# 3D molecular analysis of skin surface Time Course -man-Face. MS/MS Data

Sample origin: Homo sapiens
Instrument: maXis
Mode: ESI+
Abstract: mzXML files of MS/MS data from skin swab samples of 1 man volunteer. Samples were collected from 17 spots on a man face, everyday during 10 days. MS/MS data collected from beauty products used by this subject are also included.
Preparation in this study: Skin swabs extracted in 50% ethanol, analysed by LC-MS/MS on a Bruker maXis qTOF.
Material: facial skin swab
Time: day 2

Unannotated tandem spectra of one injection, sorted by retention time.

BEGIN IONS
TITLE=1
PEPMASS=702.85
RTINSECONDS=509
77.32 378
92.17 333
158.96 351
224.17 432
226.95 954
227.95 306
229.54 261
241.07 234
288.99 396
294.93 351
301.23 378
362.92 468
362.92 333
365.19 261
410.50 315
421.89 261
430.91 999
431.92 459
435.08 243
498.90 945
515.89 387
564.99 288
566.88 711
601.82 279
688.69 378
699.48 486
701.31 288
702.89 405
END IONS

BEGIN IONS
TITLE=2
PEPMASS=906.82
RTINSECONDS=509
158.97 506
226.95 999
228.95 154
242.86 163
310.91 141
354.30 137
362.93 133
378.89 154
430.90 159
498.88 253
498.91 141
504.76 133
556.85 129
582.47 184
634.88 180
667.46 176
702.84 515
704.65 176
753.38 133
770.86 197
775.63 159
838.56 137
838.87 159
855.81 180
889.92 159
902.66 137
904.15 141
906.84 141
END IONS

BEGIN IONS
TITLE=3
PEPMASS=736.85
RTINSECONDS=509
200.96 254
218.93 269
226.96 999
294.93 353
308.70 377
308.82 223
337.32 330
347.18 238
362.92 407
395.31 384
430.91 307
431.92 284
437.17 369
465.21 300
514.86 207
537.23 315
566.89 246
599.16 307
636.86 192
670.17 300
699.48 430
703.88 230
706.43 207
714.81 246
718.71 246
733.51 338
734.66 338
736.49 246
END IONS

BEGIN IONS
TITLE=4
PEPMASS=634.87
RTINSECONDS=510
158.96 195
226.95 999
227.95 180
228.41 129
228.96 140
294.94 219
297.96 140
303.90 133
313.14 219
315.15 160
362.92 757
362.96 144
430.91 620
431.91 164
432.92 133
498.90 148
499.90 129
565.50 180
570.31 144
602.91 137
604.62 269
604.86 125
632.28 148
632.36 152
632.43 113
632.47 172
633.03 160
633.13 160
END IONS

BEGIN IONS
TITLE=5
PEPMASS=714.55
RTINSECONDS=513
158.96 678
226.95 589
242.92 660
255.14 820
322.94 464
325.17 410
362.85 714
379.22 892
430.91 606
446.89 928
447.30 696
448.29 910
491.95 606
498.90 803
503.36 482
514.87 767
566.90 678
570.85 464
576.88 535
687.05 571
690.70 678
694.68 696
700.21 999
711.42 428
711.72 375
714.45 910
714.55 660
714.64 785
END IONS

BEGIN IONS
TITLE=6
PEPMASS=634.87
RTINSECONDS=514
126.60 305
140.15 333
140.85 555
155.12 278
158.96 333
175.41 333
216.98 305
226.78 389
226.95 721
294.94 490
298.91 389
362.92 823
430.91 999
431.90 333
498.89 851
535.32 342
564.98 268
566.91 426
583.24 287
597.37 351
598.92 453
599.38 435
631.47 324
632.40 342
632.45 389
633.28 379
634.50 287
635.14 287
END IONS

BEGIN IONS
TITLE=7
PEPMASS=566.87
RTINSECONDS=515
75.15 135
135.26 218
142.68 282
159.44 237
159.78 115
209.57 314
215.27 243
226.95 685
238.98 135
294.94 480
297.85 115
327.48 173
340.25 250
360.32 230
362.93 871
363.93 314
364.23 109
425.45 160
430.91 999
431.93 128
432.92 359
435.32 237
498.91 256
563.35 256
563.50 288
564.40 327
565.27 224
566.87 256
END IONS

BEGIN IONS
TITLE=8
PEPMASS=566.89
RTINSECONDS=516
94.15 34
158.97 264
226.95 539
227.95 247
229.28 168
248.05 112
254.06 101
294.76 180
294.94 696
295.65 67
362.79 185
362.93 870
362.99 236
363.30 140
363.94 286
430.91 999
431.92 152
434.32 129
438.81 180
449.83 129
498.90 196
501.41 180
563.33 163
563.38 253
565.21 163
565.36 230
566.86 219
END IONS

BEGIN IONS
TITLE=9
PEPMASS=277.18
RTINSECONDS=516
85.55 203
96.60 129
121.96 237
138.04 213
171.38 124
219.64 158
233.15 129
275.16 178
277.10 163
277.15 228
277.18 999
277.24 40
277.40 84
END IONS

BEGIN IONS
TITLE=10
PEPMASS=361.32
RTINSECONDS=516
90.71 221
125.11 193
126.49 287
135.80 177
158.96 999
176.29 199
192.62 28
210.11 271
223.10 182
226.95 618
228.73 88
231.00 66
284.50 66
286.74 315
302.68 160
359.21 331
361.17 243
361.33 916
END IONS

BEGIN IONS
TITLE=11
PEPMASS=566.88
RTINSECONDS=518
137.05 268
158.96 351
161.05 28
174.21 162
226.95 587
270.97 23
282.85 254
294.94 324
310.31 217
325.94 97
362.93 999
363.93 134
366.01 125
389.25 111
430.92 819
431.93 245
456.83 130
497.38 111
498.88 185
499.91 180
508.40 134
509.43 116
563.40 37
564.59 125
565.31 199
565.36 116
END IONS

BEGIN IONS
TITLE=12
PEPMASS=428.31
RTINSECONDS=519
115.60 244
158.96 204
164.98 146
174.76 204
184.99 182
197.00 182
225.00 124
226.91 169
226.95 999
227.43 93
227.48 53
227.95 142
294.94 155
358.27 93
360.32 218
360.69 53
361.33 302
362.32 133
362.93 400
397.26 124
403.96 195
426.31 151
428.25 218
428.29 226
END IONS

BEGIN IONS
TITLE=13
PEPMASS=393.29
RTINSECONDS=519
104.12 123
142.51 347
149.02 460
167.04 278
171.93 96
178.99 208
188.14 27
226.95 219
255.91 294
280.90 182
325.24 208
329.24 107
352.41 112
353.28 96
375.24 144
390.61 91
392.95 75
393.18 214
393.23 160
393.30 999
393.48 91
END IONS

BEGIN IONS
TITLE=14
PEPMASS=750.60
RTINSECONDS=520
88.61 95
158.96 83
171.01 79
226.95 180
301.14 97
329.24 89
338.97 83
361.31 71
387.21 71
413.16 99
413.27 999
414.27 510
415.27 73
488.20 73
498.90 75
499.34 75
509.41 73
556.86 71
657.32 121
671.83 71
685.41 87
696.33 75
709.38 133
710.39 113
711.39 93
712.39 89
748.18 87
750.49 71
END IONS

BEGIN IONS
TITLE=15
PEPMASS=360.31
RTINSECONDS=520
112.24 126
124.14 112
158.96 252
159.15 140
174.82 101
178.05 129
226.95 546
261.02 109
268.25 112
324.72 112
331.90 17
357.12 59
357.16 104
358.23 78
358.31 112
358.37 151
360.32 999
END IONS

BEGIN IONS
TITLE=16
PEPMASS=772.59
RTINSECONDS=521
158.96 383
216.63 271
226.95 999
227.96 196
232.10 215
263.17 224
301.21 201
331.54 243
373.77 196
430.91 257
498.90 336
503.32 191
505.33 495
507.35 201
566.86 388
566.90 313
634.85 191
641.14 191
702.87 364
704.89 247
706.16 224
731.64 243
748.18 201
748.54 224
749.85 294
769.59 308
770.85 322
772.60 565
END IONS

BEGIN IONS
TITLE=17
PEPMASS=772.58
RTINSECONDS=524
90.98 241
158.96 223
226.52 213
226.96 507
230.93 161
239.08 213
365.21 260
430.92 975
432.91 213
433.91 180
498.90 791
503.32 175
505.34 999
506.34 350
508.36 218
566.89 355
567.88 208
603.32 161
634.88 459
722.79 218
748.53 265
759.98 218
770.60 199
770.65 170
770.81 175
772.43 180
772.59 971
772.74 170
END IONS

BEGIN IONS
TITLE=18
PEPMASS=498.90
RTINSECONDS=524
84.48 180
92.03 130
158.96 119
221.04 90
226.46 97
226.52 29
226.83 69
226.95 999
227.75 108
227.96 162
228.14 76
228.95 162
229.45 25
233.01 50
294.94 133
295.09 123
362.74 130
362.92 433
369.18 94
371.22 108
372.43 119
403.91 50
430.91 119
496.27 180
496.33 162
497.34 105
498.89 101
499.27 69
END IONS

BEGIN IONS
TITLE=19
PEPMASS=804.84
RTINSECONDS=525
79.32 556
106.95 311
108.95 443
128.96 434
158.97 330
226.95 999
264.27 462
301.21 368
327.03 481
362.93 443
363.93 330
413.28 434
426.92 424
465.15 311
498.36 339
498.90 396
500.97 339
669.18 320
680.43 330
709.15 311
710.37 320
717.78 443
734.66 349
738.31 377
751.92 452
802.04 358
802.85 434
804.57 405
END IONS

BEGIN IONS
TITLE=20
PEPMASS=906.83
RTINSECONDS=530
158.96 441
226.95 999
227.95 198
268.36 162
292.92 177
344.42 254
362.93 198
430.39 183
507.33 177
537.39 228
566.89 284
566.95 193
634.88 411
635.86 208
702.86 512
704.89 162
770.85 451
772.83 177
819.50 157
820.27 249
838.80 152
838.84 259
839.86 167
903.15 167
904.24 193
904.76 330
904.90 157
904.94 203
END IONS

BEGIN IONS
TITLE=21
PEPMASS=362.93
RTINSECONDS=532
95.41 86
100.38 64
115.36 92
126.98 70
154.17 121
158.91 86
158.96 700
161.02 79
165.86 57
167.28 66
186.04 72
192.91 72
215.74 99
217.91 53
226.54 97
226.95 999
228.96 79
229.73 64
252.86 88
360.32 77
361.10 79
361.16 59
361.20 57
361.23 86
361.34 110
363.17 81
363.22 66
363.25 97
END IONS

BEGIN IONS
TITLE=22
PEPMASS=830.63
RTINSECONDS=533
158.96 169
200.95 145
230.11 134
295.94 130
335.11 145
336.16 189
358.87 161
360.89 169
389.85 169
422.88 173
490.86 138
540.89 150
556.86 138
563.30 173
563.38 511
564.37 291
624.85 185
625.22 130
625.87 130
692.86 153
770.85 181
799.99 208
815.75 201
827.54 193
827.69 145
827.74 145
828.77 142
830.63 999
END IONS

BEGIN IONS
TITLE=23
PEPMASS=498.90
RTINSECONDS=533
90.98 170
108.08 110
130.84 132
150.30 154
158.96 211
191.96 132
213.08 183
220.49 142
226.95 999
227.95 139
252.87 145
294.90 101
294.93 268
320.85 110
343.89 129
362.70 95
362.93 602
362.97 104
363.93 145
386.85 85
431.92 107
433.26 85
456.84 139
463.21 139
464.72 132
497.30 142
498.92 148
499.18 142
END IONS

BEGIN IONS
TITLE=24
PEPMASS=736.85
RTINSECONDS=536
82.33 224
90.98 349
114.29 262
158.97 246
226.95 999
292.30 218
294.93 257
294.98 235
352.84 197
362.93 289
425.23 202
430.92 584
466.77 213
498.91 180
520.07 229
530.87 191
566.90 191
582.86 262
624.83 224
634.88 224
669.38 191
689.46 191
703.86 191
706.58 240
733.48 284
736.50 186
736.55 218
736.98 224
END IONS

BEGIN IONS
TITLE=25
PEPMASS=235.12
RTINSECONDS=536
82.65 57
84.03 97
214.02 219
214.89 126
216.85 187
227.26 24
235.13 999
END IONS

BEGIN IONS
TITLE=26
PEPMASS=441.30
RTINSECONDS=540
305.14 455
327.43 200
327.56 133
372.17 344
375.18 333
438.50 377
439.49 377
441.30 955
441.31 999
END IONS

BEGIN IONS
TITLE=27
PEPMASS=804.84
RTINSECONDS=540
133.99 343
162.88 259
162.94 244
219.69 442
226.95 999
267.13 343
299.92 359
300.20 275
349.28 427
362.92 275
363.93 236
430.90 297
464.91 244
498.90 320
507.25 351
529.91 313
566.90 214
634.38 214
702.87 404
761.50 336
770.85 267
777.10 252
800.75 236
801.68 259
802.60 359
802.71 297
804.93 221
805.06 420
END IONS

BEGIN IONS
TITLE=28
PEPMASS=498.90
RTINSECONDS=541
93.23 47
100.86 44
106.36 49
121.13 61
158.90 64
158.96 183
159.01 57
169.46 42
206.16 45
226.95 999
227.96 43
228.96 87
259.02 43
294.94 131
360.34 45
362.93 304
363.93 51
364.93 42
404.12 55
430.91 121
430.98 43
432.91 40
496.83 40
496.90 45
497.30 49
498.60 53
498.91 47
499.29 45
END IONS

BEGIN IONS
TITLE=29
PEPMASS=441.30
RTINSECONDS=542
226.95 339
261.05 257
289.13 302
305.95 229
306.89 697
338.58 312
357.14 284
372.19 495
397.24 257
438.25 394
438.51 330
441.29 999
END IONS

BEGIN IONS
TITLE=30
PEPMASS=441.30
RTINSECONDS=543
92.83 400
94.50 488
135.05 555
135.87 67
137.42 422
226.96 355
357.14 300
366.28 566
371.83 389
389.16 500
436.55 266
441.29 999
441.33 733
441.69 222
END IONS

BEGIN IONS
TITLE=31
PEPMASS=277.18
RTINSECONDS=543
119.08 375
207.13 258
238.03 304
261.05 304
275.16 265
277.17 999
277.21 336
END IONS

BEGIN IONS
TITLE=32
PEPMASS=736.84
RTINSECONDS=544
136.14 342
184.88 481
226.95 999
230.93 314
235.14 370
244.95 435
255.15 379
263.93 647
294.93 287
303.18 342
339.21 537
363.93 435
371.22 472
430.92 675
431.96 518
446.27 333
447.31 389
566.89 314
628.13 389
635.87 389
666.45 370
702.84 314
717.72 342
721.95 546
730.71 426
733.51 370
734.40 333
735.06 278
END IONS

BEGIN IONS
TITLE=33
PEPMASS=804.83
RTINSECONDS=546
106.95 313
158.96 756
162.01 313
226.96 999
227.95 443
271.66 287
301.20 408
333.20 304
362.93 304
396.85 339
430.92 973
529.10 313
566.90 330
634.88 278
668.87 252
680.86 478
697.20 252
716.28 304
740.90 356
753.15 460
770.85 460
777.14 348
800.69 348
801.58 261
802.44 348
802.48 348
803.23 348
804.67 295
END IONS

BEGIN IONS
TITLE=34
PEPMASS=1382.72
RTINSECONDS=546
104.45 500
203.03 394
226.25 384
226.95 999
294.94 355
362.94 375
400.27 355
430.91 663
431.90 394
498.90 346
566.90 384
579.08 500
593.75 432
634.89 547
702.89 365
763.87 355
770.85 432
790.26 346
1036.89 346
1042.80 394
1123.99 413
1248.83 355
1314.72 384
1315.72 365
1352.02 365
1359.95 375
1382.74 692
1383.06 586
END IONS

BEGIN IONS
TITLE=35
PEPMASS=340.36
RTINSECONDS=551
133.98 234
134.75 161
134.80 62
135.01 265
168.79 125
190.47 234
192.17 203
213.20 114
240.23 260
257.40 42
299.16 156
301.07 140
338.19 140
338.34 193
340.36 999
END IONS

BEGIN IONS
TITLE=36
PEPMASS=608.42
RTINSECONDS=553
95.33 229
134.99 251
194.96 195
266.35 268
270.97 156
335.09 206
336.94 257
349.36 162
354.89 195
363.91 117
431.93 167
438.20 128
463.34 167
472.90 234
473.87 201
474.94 156
490.86 128
497.29 229
498.91 212
525.99 140
545.39 212
605.41 128
605.50 430
606.42 151
606.88 234
608.35 273
608.42 999
608.53 363
END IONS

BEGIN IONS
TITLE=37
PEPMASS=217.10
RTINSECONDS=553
184.11 126
215.10 444
215.13 525
217.10 999
END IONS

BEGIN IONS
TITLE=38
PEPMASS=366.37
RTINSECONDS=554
78.47 356
84.88 314
87.43 259
109.10 419
123.04 280
153.48 356
183.76 280
191.18 335
208.77 426
227.36 503
228.94 293
237.22 210
240.24 384
241.22 307
252.87 203
268.25 335
291.05 272
296.12 286
299.19 217
310.27 280
331.34 538
349.35 503
350.33 335
351.40 196
364.25 286
366.16 238
366.37 999
366.42 363
END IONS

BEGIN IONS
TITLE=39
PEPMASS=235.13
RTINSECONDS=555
93.39 155
120.43 102
121.82 199
122.04 62
131.69 137
151.86 110
169.50 88
177.78 53
179.11 150
212.90 159
219.05 203
219.96 22
222.01 177
235.09 168
235.13 999
235.16 239
END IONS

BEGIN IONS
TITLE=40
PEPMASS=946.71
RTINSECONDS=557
78.00 207
95.49 270
158.97 175
226.94 220
243.94 189
270.98 198
281.69 252
290.70 166
302.26 185
314.89 198
336.94 216
362.93 347
363.77 185
409.23 203
447.90 180
674.59 189
679.09 225
679.46 360
702.87 175
740.91 198
808.82 243
833.78 175
835.81 180
847.30 230
857.31 216
943.97 243
943.98 220
946.72 999
END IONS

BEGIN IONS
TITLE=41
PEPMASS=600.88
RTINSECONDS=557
90.98 779
158.96 617
175.05 617
190.92 500
192.76 999
226.95 955
237.21 397
248.93 514
268.97 558
277.19 220
295.95 602
362.92 793
430.90 999
431.19 529
432.92 676
465.15 676
469.10 411
471.23 558
498.90 735
498.99 191
566.89 573
597.39 881
598.36 382
598.43 588
598.75 353
599.37 632
600.56 485
601.03 191
END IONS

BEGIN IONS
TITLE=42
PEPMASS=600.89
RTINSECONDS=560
90.98 262
97.20 292
126.88 357
128.94 204
158.47 262
158.97 350
185.46 204
226.95 999
227.96 233
252.88 241
264.14 211
313.31 182
327.45 357
362.92 474
430.92 438
430.95 430
431.92 182
498.90 211
500.67 248
502.45 270
566.87 204
574.71 350
592.82 175
597.30 262
598.41 270
598.88 284
599.30 190
600.93 299
END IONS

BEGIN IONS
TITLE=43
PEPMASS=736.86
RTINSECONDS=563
158.96 999
203.11 316
226.95 287
227.95 360
248.90 264
265.10 257
268.85 323
282.30 345
288.96 301
291.16 367
308.29 287
362.94 257
412.99 301
430.87 228
430.92 808
430.97 345
566.89 485
624.84 272
634.87 294
635.89 257
636.89 235
665.56 228
693.84 367
702.87 338
706.95 330
717.65 287
736.47 433
736.68 279
END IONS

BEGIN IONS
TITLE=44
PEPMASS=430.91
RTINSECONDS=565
82.59 64
102.21 80
114.23 86
117.07 90
118.57 58
134.07 92
158.91 64
158.96 104
166.98 60
181.77 78
186.36 66
226.88 62
226.95 999
227.96 90
228.95 78
268.96 74
294.93 170
295.08 64
298.07 56
320.85 70
362.93 140
362.98 94
363.93 102
428.29 58
429.33 76
431.17 62
431.20 68
431.25 88
END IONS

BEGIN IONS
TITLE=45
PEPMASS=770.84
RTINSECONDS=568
135.01 257
142.64 275
158.96 642
159.97 263
192.11 234
226.95 952
230.93 298
277.17 286
295.29 257
362.92 865
362.98 263
363.94 240
430.92 403
498.90 841
499.91 555
566.88 999
634.88 584
700.60 251
704.45 240
704.64 245
706.13 321
746.20 298
748.54 251
750.49 327
759.91 275
767.63 467
768.22 339
770.88 304
END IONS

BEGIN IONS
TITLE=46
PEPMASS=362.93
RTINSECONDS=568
86.64 111
90.97 260
109.39 153
151.30 132
156.83 114
158.96 999
211.13 150
226.14 78
226.30 54
226.95 653
227.57 43
227.68 78
227.95 50
228.67 46
228.73 68
230.59 50
235.13 82
235.69 36
239.67 61
325.15 100
338.94 111
360.32 103
361.18 121
361.24 46
363.20 61
363.25 132
363.31 96
END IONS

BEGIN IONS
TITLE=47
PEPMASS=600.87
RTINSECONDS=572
158.97 586
173.58 43
226.95 999
294.93 319
311.20 310
362.93 448
401.21 293
430.91 250
442.90 413
446.36 276
465.19 198
496.31 276
498.90 198
502.89 224
533.83 327
559.40 198
560.54 319
566.87 284
566.90 241
568.89 103
576.18 69
598.36 396
600.52 258
600.57 164
END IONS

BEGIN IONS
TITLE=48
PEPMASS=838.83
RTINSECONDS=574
89.11 157
112.62 145
124.50 151
137.44 154
158.96 384
226.95 999
227.95 207
242.93 151
306.18 177
430.91 364
433.27 145
498.90 219
566.89 440
582.77 124
587.86 163
634.87 476
659.46 160
702.85 296
703.87 142
705.46 124
770.85 192
772.86 165
802.80 121
821.32 192
825.90 133
838.55 121
838.72 112
838.82 189
END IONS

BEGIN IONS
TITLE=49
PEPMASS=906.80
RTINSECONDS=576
158.96 274
159.01 129
165.56 132
193.67 176
226.95 999
227.95 180
245.24 123
255.23 120
283.64 129
294.94 120
299.92 129
362.93 334
431.04 123
498.90 217
566.86 236
566.87 120
634.88 608
702.84 240
703.87 120
770.85 287
771.86 302
787.85 154
804.85 139
872.88 135
903.56 120
903.73 164
906.72 126
906.94 164
END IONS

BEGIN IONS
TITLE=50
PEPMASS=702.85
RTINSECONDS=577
101.97 100
104.94 116
158.97 234
208.47 105
226.95 220
227.95 102
242.10 91
258.21 107
294.93 151
297.71 78
324.32 87
362.93 761
430.91 999
432.93 91
498.90 363
499.90 100
502.16 82
566.90 202
566.97 80
567.89 82
571.17 78
620.41 89
634.87 154
699.60 91
702.46 118
702.62 98
702.66 89
702.87 131
END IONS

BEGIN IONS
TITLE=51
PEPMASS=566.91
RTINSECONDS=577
80.50 94
80.66 127
90.98 97
131.87 100
149.59 97
155.42 200
158.96 357
194.13 124
226.95 893
293.92 127
294.94 254
295.00 118
295.94 127
297.16 94
298.91 154
305.10 94
319.16 160
323.99 112
362.70 118
362.93 848
363.93 236
409.63 124
428.87 139
430.91 999
431.92 133
498.90 227
564.90 151
566.91 127
END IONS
